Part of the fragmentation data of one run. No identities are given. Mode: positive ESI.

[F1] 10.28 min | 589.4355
109.0980 9
151.1436 7
171.0451 7
173.0144 7
177.1611 8
183.0661 9
197.0767 8
207.1097 8
237.0576 9
253.0522 7
300.2751 9
301.1578 7
309.1195 14
333.1865 7
339.2680 10
373.1842 12
393.2144 8
395.2112 11
449.2794 41
450.2110 7
450.2812 24
589.4349 100

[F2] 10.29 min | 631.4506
131.0873 7
174.0079 6
175.0163 5
201.0241 7
222.0908 8
292.9560 6
303.1436 5
309.1274 8
310.1286 6
325.2188 5
449.2757 26
450.2760 5
563.4642 100
564.4730 37
565.4792 9
577.2215 6
589.4406 23
590.4369 16
622.0474 10
629.4472 34
629.5555 6
631.4508 9

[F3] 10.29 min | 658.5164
104.9479 28
105.0642 42
147.1154 45
150.0978 29
165.0879 100
225.1215 31
257.0814 29
281.1922 30
323.2983 37
378.2974 40
389.2050 55
392.3012 56
393.3074 58
410.0190 34
446.2823 66
479.2360 32
516.1779 32
530.3881 47
561.4045 29
655.2249 34
655.4885 31
655.5303 45

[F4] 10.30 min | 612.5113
137.1103 10
174.1321 7
175.0139 59
185.1264 9
219.1711 8
231.0251 8
231.0782 100
232.0855 11
250.0902 7
281.0602 7
287.1364 18
296.0691 8
356.0651 6
372.2218 10
390.9972 7
427.3026 7
532.2311 6
555.4205 7
569.9588 8
571.5125 7
609.4174 17
610.4286 6

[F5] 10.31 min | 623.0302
124.0870 6
187.1422 7
274.9353 9
287.9354 9
289.9452 9
290.9278 7
331.9513 13
351.9595 7
353.9610 7
391.9747 6
393.9690 15
413.9782 13
415.9892 6
455.9946 14
475.9892 15
477.8530 7
477.9831 26
540.0027 74
541.0137 15
558.0120 11
619.5014 8
623.0300 100

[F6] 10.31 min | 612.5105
175.0158 58
209.1007 15
212.9760 12
217.0616 8
217.1912 13
231.0766 100
232.0758 23
233.0835 10
239.0866 11
246.9808 8
250.1615 10
287.1412 16
310.3074 9
327.9619 9
329.2657 11
524.3078 9
543.4391 8
573.3020 9
588.8838 9
609.4249 17
610.4167 16
610.5516 11

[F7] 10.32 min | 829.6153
106.0615 3
111.0816 3
120.0906 2
123.0789 3
150.0947 2
206.9850 2
244.1159 2
280.1618 3
382.1695 2
489.0210 2
496.0542 2
505.2654 2
565.3735 3
589.4219 2
592.4022 2
702.4816 2
705.3619 3
707.5848 3
773.5118 3
826.0437 3
827.5143 4
829.6129 100

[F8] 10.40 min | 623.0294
290.9365 10
316.9373 6
331.9503 10
351.9588 9
371.9537 8
373.9707 7
393.9671 22
413.9708 8
415.9653 10
455.9900 17
475.9900 10
477.9867 30
494.0208 7
539.9528 9
540.0095 82
541.0085 15
558.0215 32
559.0300 7
578.5343 6
619.4863 7
620.5041 8
623.0358 100

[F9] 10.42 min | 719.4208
195.0025 100
196.0061 5
475.2454 3
495.2618 9
523.4745 11
524.4783 6
551.3252 7
607.3824 5
663.4513 3
716.4900 4
717.4644 7
719.4205 77

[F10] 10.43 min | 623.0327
133.0668 10
190.1558 9
269.9385 11
284.8735 10
289.9582 12
331.9582 10
333.9489 13
351.9624 13
393.9577 14
415.9718 23
455.9786 12
475.9898 32
477.9857 49
495.9856 9
540.0067 87
552.5366 10
557.9562 10
558.0214 18
560.0260 9
620.5062 10
621.5092 10
623.0328 100

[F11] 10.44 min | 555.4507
98.0903 12
120.9655 16
123.0596 11
151.0270 12
193.1280 17
215.0723 8
261.1195 48
275.1349 18
281.0470 16
281.2449 21
381.1797 6
385.2123 8
401.1196 11
401.2805 18
402.2896 18
415.2918 66
416.2918 13
466.9814 6
553.2731 5
553.5422 6
555.4454 100

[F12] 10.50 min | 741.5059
198.9723 51
215.1721 5
216.9804 11
332.1811 5
401.2090 10
423.1888 5
498.2214 5
523.4301 5
523.4750 11
524.4672 12
619.4160 7
660.3987 5
687.1194 8
697.4272 14
698.4291 9
698.4631 5
738.8332 9
739.0082 5
739.1682 10
739.4475 55
739.5377 10
741.5079 100

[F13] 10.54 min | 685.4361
117.0949 7
118.0958 7
183.1333 4
190.9047 4
216.1467 4
266.1973 5
351.2097 5
377.0583 5
405.2360 4
459.2738 4
469.2635 4
563.4963 3
564.5098 4
580.3716 4
583.8891 3
605.3973 3
616.4852 4
641.4515 4
647.4639 4
682.6199 5
683.5134 6
685.4379 100

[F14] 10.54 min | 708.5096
208.1164 17
233.0972 19
300.2025 18
307.2227 19
368.1575 18
495.2658 100
496.8111 26
541.4030 20
551.3302 89
552.3363 36
607.3904 96
608.4063 41
609.4053 17
639.4384 28
663.4564 54
664.4585 33
686.8230 20
687.1488 24
705.3849 18
705.4861 37
706.4598 42
706.7823 31

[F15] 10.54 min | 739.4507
166.1102 6
176.9886 7
195.0672 7
198.9738 100
216.9920 18
240.0784 6
287.1924 15
353.0870 11
423.1831 7
424.2786 8
448.3643 7
468.1012 7
497.2314 11
523.4723 25
524.4601 8
571.3630 7
572.5039 7
640.5408 8
671.4614 8
735.7878 9
736.4594 8
739.4476 99

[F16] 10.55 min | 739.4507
173.0827 10
176.9900 8
198.9722 79
199.0002 11
199.0756 8
216.9880 12
259.2482 12
287.2007 12
346.1218 8
391.2806 10
423.1845 9
475.2579 19
497.2336 11
498.2388 9
523.4525 11
574.2836 8
652.9697 9
697.4466 11
698.4398 10
721.4465 9
735.4481 10
739.4462 100

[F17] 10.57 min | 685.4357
147.1165 6
203.1201 9
230.0410 8
240.1816 7
267.0911 8
268.1764 9
306.8841 6
347.1980 6
350.3038 7
404.4166 9
419.2396 8
519.9966 6
524.4808 6
553.8586 6
564.6465 6
577.4067 6
583.3360 6
681.4641 8
681.6861 7
683.4146 8
683.4999 9
685.4341 100

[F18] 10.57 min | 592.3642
95.0845 19
98.9836 21
109.0985 27
137.1267 29
149.1356 21
157.0968 18
159.1230 18
163.1426 26
167.9188 18
167.9943 100
178.1692 17
189.1595 33
203.1739 20
213.1591 18
216.1805 23
291.0442 18
309.3240 20
310.3064 28
555.4476 18
576.9745 23
589.4149 21
590.5234 20

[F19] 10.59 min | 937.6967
217.0996 8
225.1787 7
307.2578 5
328.1617 9
400.2036 4
515.0418 7
520.2901 5
687.1975 5
756.5298 4
796.4675 5
797.3188 6
799.4171 5
817.5023 6
835.2514 4
901.6251 7
905.6959 7
912.5093 4
923.3173 4
934.6065 5
935.2402 7
935.6229 5
937.6954 100

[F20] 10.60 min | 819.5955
146.9178 11
153.1021 6
301.1636 6
302.9545 6
357.1134 6
389.2092 11
395.3318 7
401.2094 6
599.3915 6
669.4038 20
671.4243 7
679.6960 9
699.2767 5
707.4721 18
752.5004 5
764.9572 6
773.4432 10
773.5119 6
816.1736 17
816.4210 6
817.6076 17
819.5955 100

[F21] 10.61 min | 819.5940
157.0968 6
214.1111 7
244.0404 8
245.1113 10
327.2742 8
372.2401 7
373.0955 7
393.2246 8
400.2227 7
485.2820 7
547.0776 7
591.3438 7
656.7787 9
670.4299 8
706.4630 7
719.5118 7
751.3223 9
774.4634 7
816.5968 10
817.5692 9
817.6111 16
819.5940 100

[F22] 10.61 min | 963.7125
168.9987 3
301.1246 3
302.1839 3
307.2708 7
310.2599 5
310.2940 4
330.2401 4
541.4185 4
577.0688 4
590.2356 4
678.8638 4
702.9782 3
739.4528 4
748.4742 6
926.5013 3
931.5751 3
960.6606 3
960.7976 4
961.0695 4
961.4034 3
961.6839 5
963.7159 100

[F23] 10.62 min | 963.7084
121.9560 3
167.9922 4
213.1095 3
308.2729 2
383.2228 4
462.2603 4
541.4434 2
605.3464 3
692.7967 3
739.9897 4
750.5529 2
826.3414 5
919.5139 2
922.6389 2
956.1634 3
959.6555 4
960.0860 2
961.1981 2
961.5696 4
961.6861 4
962.2064 3
963.7117 100

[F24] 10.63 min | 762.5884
110.0766 17
166.9255 22
217.0247 19
240.1588 16
281.2223 22
289.1228 21
327.1786 34
334.1994 30
336.2154 44
447.2035 19
448.3435 35
494.3469 24
592.3464 35
605.4619 17
606.4564 31
639.4267 19
650.4533 18
701.5725 20
748.3409 17
751.1943 24
760.5867 23
762.5841 100

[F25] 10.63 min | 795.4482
130.1558 12
131.0360 14
135.1124 11
159.1132 11
231.2192 9
286.2051 9
299.2538 14
299.2776 10
314.0661 10
360.3201 8
389.3835 8
547.0159 9
627.4725 9
731.1416 10
755.5066 14
759.5991 9
791.5475 12
792.0993 15
793.4837 9
793.5251 11
793.5679 17
795.4539 100

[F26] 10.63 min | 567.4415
135.9707 8
146.1692 8
148.0789 9
216.1792 7
242.1674 9
282.2812 8
283.2862 11
287.1950 100
288.1991 39
289.1936 7
291.6961 7
310.3182 9
324.1642 9
325.2174 12
356.2589 8
365.1326 8
469.3583 9
496.8484 7
521.4109 10
521.4749 7
551.4439 7
567.4339 61

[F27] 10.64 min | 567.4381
115.0579 15
167.9883 13
216.1396 10
287.1927 100
288.2018 27
289.2032 11
294.2769 15
310.3276 11
325.2112 10
327.0005 11
363.3396 16
365.0841 14
380.7947 14
433.2733 12
446.0140 14
469.3352 10
498.9942 17
523.3974 11
525.4105 11
532.4434 11
565.5299 14
567.4402 99

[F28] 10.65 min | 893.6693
129.9876 3
142.9481 3
175.0493 2
194.1518 3
283.2582 3
284.9853 3
301.0045 2
590.3582 3
610.3885 2
631.2678 2
664.2338 3
705.0416 2
712.4586 2
741.4667 2
742.4601 3
755.5107 4
844.1156 3
853.7515 3
890.6803 2
891.5549 3
891.9220 5
893.6674 100

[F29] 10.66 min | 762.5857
109.0990 11
181.1238 9
193.0888 12
214.2507 9
278.1374 14
281.1594 10
312.0580 9
324.2039 13
336.2208 14
363.1917 9
393.2709 11
402.1874 13
451.3662 11
494.3424 26
496.2717 10
533.3903 10
606.4807 23
627.4462 10
637.8884 9
650.4666 44
738.9866 10
762.5854 100

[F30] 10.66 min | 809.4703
175.1551 5
189.1670 5
198.9720 11
228.0701 5
311.2557 5
311.3042 5
312.3035 6
318.2848 8
476.2448 8
517.0190 6
559.4800 5
635.4310 6
662.3837 4
734.6581 4
739.4454 15
740.4534 7
741.4651 4
753.4081 4
775.5820 5
807.4377 5
807.4633 5
809.4632 100

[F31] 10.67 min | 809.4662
159.0857 4
159.1163 4
167.9969 3
200.9760 3
216.9817 5
251.0467 4
305.0927 3
317.1477 3
362.2991 5
672.4281 4
680.8228 6
687.3691 3
725.9371 3
739.4825 6
740.4456 14
740.4847 8
741.4523 4
806.3697 3
806.5136 3
807.0175 3
807.4496 8
809.4648 100

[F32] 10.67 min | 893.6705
110.0604 11
117.0694 8
210.9619 12
217.0936 10
257.1178 12
283.2615 8
336.9879 10
352.2187 10
358.0786 8
446.2153 9
548.2598 12
567.2309 8
656.4736 14
689.4652 7
756.5486 9
763.4717 11
784.5106 12
812.9000 8
844.5781 10
853.0250 11
891.8956 9
893.6627 100

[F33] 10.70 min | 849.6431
165.1198 3
181.1043 2
183.1006 3
225.0429 2
283.2671 2
291.1965 2
396.1601 2
474.1615 2
567.4237 2
611.3598 2
620.7170 2
683.4333 3
685.4897 2
747.5116 2
787.4902 2
805.5674 2
810.0185 2
835.6243 2
845.6324 2
846.0343 2
847.6177 2
849.6442 100

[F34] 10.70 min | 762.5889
193.0677 8
235.0587 10
263.0297 11
290.2051 9
382.2194 10
464.2679 9
492.3292 12
494.3516 21
496.3535 11
538.3346 15
606.4770 14
607.4717 21
623.3842 12
634.4584 12
650.4589 36
651.4710 18
686.4680 9
712.7159 8
718.1316 11
759.1724 12
759.7915 9
762.5848 100

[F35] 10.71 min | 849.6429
146.1005 2
206.0975 2
238.0816 2
279.1361 1
281.0662 2
281.1433 1
488.2810 1
530.2988 1
551.2772 1
559.2297 2
632.4916 1
670.4593 2
673.4645 1
682.5139 2
683.4062 2
781.5944 2
782.5618 1
845.5872 2
845.9920 1
846.5461 2
847.5215 4
849.6417 100

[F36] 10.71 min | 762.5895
101.0699 8
279.2037 6
306.1317 12
364.2046 8
376.2074 8
392.1348 7
416.2462 7
432.3043 12
448.3514 6
451.2930 9
477.3302 11
532.3920 6
549.9526 7
595.3617 6
604.4765 9
606.4580 15
650.4631 34
651.4716 15
758.5346 9
759.1804 6
760.5932 9
762.5846 100

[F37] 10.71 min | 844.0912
167.9953 10
169.1005 14
195.1174 11
262.0952 13
283.2617 39
284.2699 7
315.1609 8
412.2793 14
613.9755 9
683.4180 12
739.7719 8
746.4514 9
749.3396 7
768.3472 7
776.8359 7
787.4689 14
798.1644 7
805.5836 7
822.5565 15
842.1094 8
842.4785 10
844.0967 100

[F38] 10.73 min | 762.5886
124.0850 11
128.0388 11
220.1372 12
241.1638 12
260.1100 14
283.2584 13
306.1295 15
336.2162 14
382.1995 14
407.3651 11
421.2705 12
432.3093 15
438.2751 16
492.3175 15
493.3276 14
494.3575 16
608.4804 12
623.3762 17
650.4550 23
651.4705 32
758.8609 11
762.5987 100

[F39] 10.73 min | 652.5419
135.9672 9
156.0775 10
197.0975 9
206.1141 12
215.0431 59
223.1522 12
243.2916 10
271.0768 10
271.1085 100
272.1093 14
289.1236 13
295.2448 8
351.2338 8
379.2229 8
385.0245 9
388.2889 9
411.2595 9
455.9826 9
485.2990 11
539.9903 10
594.3428 10
613.6089 8

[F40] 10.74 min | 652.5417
159.0757 8
210.1257 11
215.0464 45
220.0556 9
271.0745 17
271.1091 100
271.3356 6
272.1133 9
272.1576 9
274.0019 9
276.2752 12
335.1591 13
340.0544 8
353.2522 8
411.2600 12
453.2306 9
571.2869 9
591.4320 6
618.4915 8
621.5492 9
649.1189 6
650.4559 7

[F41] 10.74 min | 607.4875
135.0999 5
139.0852 5
198.9628 5
215.0460 100
216.0510 8
267.0623 5
267.1420 5
267.2701 6
268.2679 6
271.1150 54
271.1469 7
285.0056 6
285.2969 7
286.2196 5
291.1185 5
329.2428 5
342.1372 6
517.2042 4
518.4462 4
604.4894 9
605.4045 12
605.4748 6

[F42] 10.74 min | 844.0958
214.1520 12
334.3198 8
339.1766 9
431.1377 11
489.1381 9
602.3929 7
618.4961 12
661.3330 7
683.4177 11
687.1394 8
763.9828 9
772.5419 13
787.4845 27
792.3322 11
800.9854 8
822.0570 9
822.8781 7
825.2247 7
836.1390 7
841.5375 13
842.5443 9
844.0947 100

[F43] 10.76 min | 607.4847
115.9634 16
117.0728 19
193.1291 12
215.0461 35
216.0543 13
217.0517 15
271.0702 9
271.1106 100
272.1098 8
308.6982 11
323.1770 10
329.2489 11
357.1413 9
411.2678 8
429.2992 9
449.3282 12
463.2803 7
569.4560 7
569.4949 10
604.5815 8
605.3882 11
605.4553 11

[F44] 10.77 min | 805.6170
167.9924 5
198.9806 6
284.1010 4
287.1973 4
308.2659 4
453.2088 4
487.2283 5
497.2348 4
543.7991 4
583.3005 4
625.2963 5
683.4288 9
687.3661 3
694.3044 3
739.4504 12
740.4656 3
767.3627 3
787.4800 5
788.5082 3
802.5587 3
803.5289 4
805.6174 100

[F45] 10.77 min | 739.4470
163.0355 6
176.9933 6
177.9960 6
198.0244 6
198.9732 100
215.0415 6
224.0274 8
225.0413 7
299.2545 8
367.0785 7
475.2328 18
476.2565 7
498.2344 9
499.2173 7
517.6630 7
523.4801 14
552.3848 6
599.5020 6
735.4911 11
736.4161 7
736.5125 13
739.4413 49

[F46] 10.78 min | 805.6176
161.1305 3
163.1500 2
198.9716 3
301.0919 3
303.2015 2
306.2944 2
428.2462 2
431.1297 2
583.3016 3
622.7543 2
683.4246 7
684.4108 3
709.4374 3
739.4189 4
739.4539 9
740.4448 3
765.4085 2
787.4720 2
802.5534 2
802.8814 3
803.2419 3
805.6171 100

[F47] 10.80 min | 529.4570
98.0980 17
117.9527 15
129.0658 19
131.0818 10
154.0227 10
166.1648 11
167.9860 8
265.1696 5
281.1304 5
381.0860 10
389.1892 9
395.3574 6
431.4363 10
526.4625 7
527.4305 41
527.5156 5
529.4569 100

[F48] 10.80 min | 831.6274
221.0845 5
239.0874 4
267.0901 4
299.0699 6
355.0680 5
415.0284 2
479.2404 3
557.2894 5
558.2818 3
583.3006 4
661.3374 3
661.4822 3
683.4154 13
684.4389 6
685.4479 3
709.4301 5
710.4484 4
732.7654 3
787.4868 7
788.4822 5
803.2145 3
831.6302 100

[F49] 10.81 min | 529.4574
126.0310 22
131.0878 32
136.1175 7
185.1830 25
203.1684 10
312.3166 15
442.3574 11
489.4237 16
527.2856 12
527.5096 10
529.4543 100

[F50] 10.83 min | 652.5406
117.9573 6
134.0993 7
147.0796 7
160.9946 8
161.0256 7
177.1272 6
215.0449 23
216.0478 9
271.1069 100
323.0562 7
330.3143 8
355.1809 8
367.1817 9
368.1827 6
429.3625 8
521.4150 7
579.4735 8
584.4257 7
587.1914 7
641.8130 6
649.4227 7
649.5734 9

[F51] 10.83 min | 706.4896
101.0669 100
111.1133 48
163.1473 40
211.0774 29
219.1752 75
359.2329 34
365.2051 32
389.2546 35
440.2698 32
468.9836 41
551.3237 58
569.4510 45
607.3860 75
609.3972 30
611.5049 34
613.5033 34
641.4420 33
663.4379 76
668.6280 32
702.4373 46
703.4908 46
704.4741 42

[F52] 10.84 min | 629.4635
131.0867 24
190.8920 21
192.1428 14
207.1206 18
223.0529 24
227.9586 21
233.0812 17
242.1913 19
309.2756 23
311.1041 13
337.1580 12
349.1611 23
350.1705 19
367.1646 17
489.3185 100
490.3163 15
547.3180 13
559.5089 13
561.4191 13
626.3041 18
626.5889 21
627.5380 14

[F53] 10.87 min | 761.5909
245.1116 3
262.1479 4
379.2763 3
390.1926 3
408.2015 3
436.2737 3
474.3188 7
492.3285 4
538.3354 5
555.4202 3
591.3408 4
641.4030 3
650.4576 13
652.4594 5
757.4891 3
758.1858 6
758.5219 3
758.5703 4
758.8438 4
759.1835 10
759.4858 6
761.5873 100

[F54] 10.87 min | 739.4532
161.1358 6
175.0134 7
175.1097 5
194.9988 6
198.9751 57
216.9951 10
272.1956 5
287.1882 12
288.1983 7
308.2690 6
336.0431 5
401.2395 6
423.1799 7
475.2384 6
485.3076 6
497.2325 7
523.4686 9
559.3534 6
565.3337 5
699.4657 5
735.5774 7
739.4503 100

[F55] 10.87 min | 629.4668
113.1217 13
118.0246 15
150.1296 12
219.1562 18
276.2714 11
337.2808 12
349.1471 10
433.2494 14
467.3061 14
489.3094 53
490.3156 11
491.3234 17
524.4581 12
529.4149 13
545.3024 11
563.4824 11
564.5182 10
589.5488 11
616.0174 13
626.5718 12
627.3486 14
629.4675 100

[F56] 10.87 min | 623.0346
229.9239 11
287.1920 20
287.9503 14
289.9417 10
291.9547 12
351.9504 11
391.9897 10
393.9710 13
394.9667 11
415.9737 9
455.9907 26
456.4365 11
475.9975 15
476.9908 9
477.9908 21
496.0162 13
540.0067 78
540.9974 9
555.4358 44
556.4258 10
558.0188 15
623.0367 100

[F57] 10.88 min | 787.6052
124.0867 4
124.9989 3
153.0441 2
171.9821 3
176.9980 2
179.9919 2
184.0743 2
185.1004 2
186.0270 2
254.1243 2
377.1976 2
432.1610 2
457.1538 3
559.5090 3
583.3006 2
605.5095 2
683.4175 2
709.4420 2
784.8651 3
785.5164 3
785.5845 5
787.6031 100

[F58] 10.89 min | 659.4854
144.0804 7
152.0372 7
199.0762 4
251.1041 6
266.2914 5
279.0820 6
287.1892 4
321.2393 6
360.3273 5
362.3191 4
384.2940 4
411.2468 4
416.3336 4
521.4512 4
550.4154 5
591.3431 6
591.4915 100
592.4963 26
593.5030 13
616.5916 4
656.4382 5
657.4645 4

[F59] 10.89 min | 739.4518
109.0879 11
115.9612 6
135.1156 11
173.1391 6
198.9746 100
216.9763 24
287.1944 7
316.1958 9
340.2781 7
401.2242 8
404.2014 6
430.3694 9
475.2411 7
493.3552 9
499.2061 6
567.3514 6
587.4945 9
589.3759 6
665.3991 9
736.4362 6
737.5210 13
739.4416 56

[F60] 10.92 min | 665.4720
152.9922 16
159.0430 31
183.1184 19
197.0532 20
201.0264 18
209.0948 16
219.1758 19
236.2350 17
245.0870 32
249.1236 22
251.1048 29
260.1297 22
261.1718 18
291.1321 23
301.0628 17
302.0621 17
309.1518 55
347.1993 20
483.2617 100
499.3077 42
500.3258 19
594.5095 16

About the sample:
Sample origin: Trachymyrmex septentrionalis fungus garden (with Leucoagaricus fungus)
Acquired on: maXis
This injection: method: UPLC C18 reversed phase, maXis Q-TOF, ESI positive; setting: North Carolina (colony collection site); extract: dichloromethane-methanol 2:1; health: healthy; latitude and longitude as deposited: 34.92 N, 79.35 W; material: fungus garden
Title: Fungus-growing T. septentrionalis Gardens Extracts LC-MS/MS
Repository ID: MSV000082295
